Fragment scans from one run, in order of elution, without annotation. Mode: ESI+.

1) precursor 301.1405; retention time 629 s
115.0653[4%];133.0201[3%];155.1276[4%];187.2359[6%];189.1819[15%];199.1641[4%];200.1491[4%];215.1726[7%];219.1000[5%];241.1290[12%];242.2007[6%];243.0838[9%];245.1546[24%];257.1902[11%];258.1726[6%];282.3036[100%];283.2153[80%];284.2052[4%]

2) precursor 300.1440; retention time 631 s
239.9990[6%];256.1884[3%];272.3091[9%];282.2355[100%];283.1958[14%]

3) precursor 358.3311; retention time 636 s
87.0264[14%];272.2392[30%];298.2806[98%];340.2657[3%];358.3270[100%]

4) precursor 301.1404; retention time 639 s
227.0490[3%];240.2582[5%];242.9941[4%];245.0732[10%];256.9268[4%];268.2001[100%];269.2719[37%];283.3033[10%]

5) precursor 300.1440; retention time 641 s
198.9295[4%];239.9893[4%];268.2827[100%];282.2542[10%];283.2097[12%]

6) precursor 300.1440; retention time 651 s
123.1172[8%];164.1472[13%];188.0777[7%];199.1523[7%];200.0758[9%];215.0790[8%];215.9971[7%];231.2659[9%];239.0704[24%];239.9913[37%];242.2163[15%];243.2262[14%];252.1188[24%];259.2419[11%];262.8423[10%];272.2912[54%];282.2248[100%];283.0843[58%]

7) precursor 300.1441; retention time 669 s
78.9302[3%];81.0853[6%];129.0876[5%];147.1123[3%];168.1105[5%];186.0113[5%];240.1317[14%];240.8615[10%];245.1210[3%];258.2654[3%];259.0739[12%];272.2462[26%];282.2979[100%];283.2858[15%]

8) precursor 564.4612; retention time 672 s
270.2367[100%];271.2904[3%];288.2418[8%];321.1938[24%];506.2874[5%];545.7221[6%];546.4454[48%];547.4372[16%]

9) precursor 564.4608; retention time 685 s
270.2662[100%];271.3373[3%];321.1906[21%];546.4167[46%];547.4122[21%]

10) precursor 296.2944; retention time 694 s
86.0742[11%];100.0885[26%];264.3316[1%];278.2076[2%];279.3332[1%];296.2979[100%]

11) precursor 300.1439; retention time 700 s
106.1102[11%];131.1098[6%];187.0750[6%];188.1322[9%];199.1320[20%];201.0515[13%];203.0953[8%];240.0686[36%];240.9320[12%];242.0711[28%];251.2637[11%];254.2992[38%];255.8859[13%];257.3035[7%];259.1633[32%];270.0999[8%];282.0608[100%];283.3047[61%]

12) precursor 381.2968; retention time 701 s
155.1584[10%];165.1392[7%];183.1246[9%];193.2098[7%];209.1013[8%];211.0429[7%];265.3176[6%];267.2071[5%];269.1898[18%];278.9047[5%];291.1366[7%];299.0493[10%];321.0962[23%];321.9435[8%];323.0620[30%];335.6801[11%];363.2779[100%];364.3744[9%]

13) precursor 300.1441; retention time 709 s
168.1231[20%];173.0356[6%];199.0989[16%];200.1952[27%];211.0535[7%];223.9688[20%];228.0106[7%];239.9283[24%];242.1266[5%];246.2128[5%];253.1870[7%];254.3166[33%];258.1985[12%];264.0980[10%];265.2074[8%];272.3347[86%];282.2929[100%];283.2750[96%]

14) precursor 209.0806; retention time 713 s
139.1502[8%];148.9975[100%];166.1957[4%];167.0683[48%];182.1485[9%];191.0628[96%]

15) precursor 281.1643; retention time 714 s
104.9920[100%];109.1009[11%];114.1405[6%];149.0235[35%];150.0264[36%];151.0276[24%];164.9203[34%];168.8017[7%];198.8945[8%];215.2647[8%];244.9378[15%];264.8072[7%]

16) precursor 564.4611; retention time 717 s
270.3167[100%];321.2027[22%];546.4374[38%]

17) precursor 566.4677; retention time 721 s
270.2798[64%];271.2829[66%];272.2862[7%];321.2069[16%];322.2102[20%];323.2130[3%];547.4572[16%];548.4603[4%];564.4620[10%];566.4692[100%]

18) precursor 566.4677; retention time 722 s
321.3398[26%];322.3103[33%];547.5259[100%];548.5197[12%]

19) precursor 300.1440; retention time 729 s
126.1502[19%];147.1303[12%];168.0949[39%];188.1035[36%];202.2264[24%];211.0844[39%];214.8043[15%];239.2605[29%];240.1465[100%];242.1489[17%];245.1858[29%];254.2000[51%];255.9995[29%];258.0701[21%];258.9904[35%];272.3126[89%];281.7182[53%];283.2659[70%]

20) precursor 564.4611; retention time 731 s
270.2803[54%];321.2153[16%];382.2425[4%];546.4465[29%];547.3477[2%];564.4617[100%]

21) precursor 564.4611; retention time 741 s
270.2429[100%];271.1330[4%];321.1552[35%];382.2584[7%];545.4478[5%];546.4248[50%];547.2878[13%]

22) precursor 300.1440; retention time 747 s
81.0765[5%];101.1212[10%];109.0826[7%];199.1241[10%];225.2216[9%];232.1708[12%];239.1651[15%];240.0575[100%];241.1557[20%];242.7934[13%];244.0633[10%];256.0851[6%];258.2040[13%];259.0215[17%];270.7937[26%];272.2871[61%];282.2108[75%];283.1937[55%]

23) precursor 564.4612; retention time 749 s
270.3025[100%];321.2318[29%];382.2843[5%];546.4764[46%]

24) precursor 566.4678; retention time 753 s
221.1176[2%];270.2796[51%];271.2828[54%];272.2860[5%];321.2067[16%];322.2100[21%];323.2126[3%];382.2589[3%];383.2629[4%];547.4567[16%];548.4600[4%];566.4689[100%]

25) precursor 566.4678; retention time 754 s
271.3100[100%];272.2826[9%];321.2459[23%];322.2315[31%];323.2104[4%];383.2786[6%];481.3961[5%];547.4678[71%];548.4205[17%]

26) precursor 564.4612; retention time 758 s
270.2723[100%];321.1914[29%];382.2720[5%];508.4390[3%];546.4691[46%];547.4283[3%]

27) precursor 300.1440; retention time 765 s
106.1024[8%];127.8627[13%];129.0172[12%];196.0952[8%];208.1347[8%];218.9735[9%];240.0306[67%];241.2434[24%];244.0908[7%];253.2409[12%];254.1856[25%];257.1289[24%];262.0735[10%];272.2906[72%];280.2684[20%];281.2014[18%];282.1738[90%];283.1985[100%]

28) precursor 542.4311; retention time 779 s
169.0862[4%];197.0810[9%];198.0844[5%];270.2794[80%];271.2824[100%];272.2857[11%];289.2933[3%];297.1699[10%];298.1732[11%];542.4311[72%]

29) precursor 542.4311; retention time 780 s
271.2399[100%];272.1826[11%];297.1286[6%];298.1414[7%]

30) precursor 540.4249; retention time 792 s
270.2319[100%];297.1254[10%]

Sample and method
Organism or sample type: Homo sapiens
Method: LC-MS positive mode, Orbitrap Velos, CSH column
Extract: modified Folch chloroform/methanol
Material: plasma
Study: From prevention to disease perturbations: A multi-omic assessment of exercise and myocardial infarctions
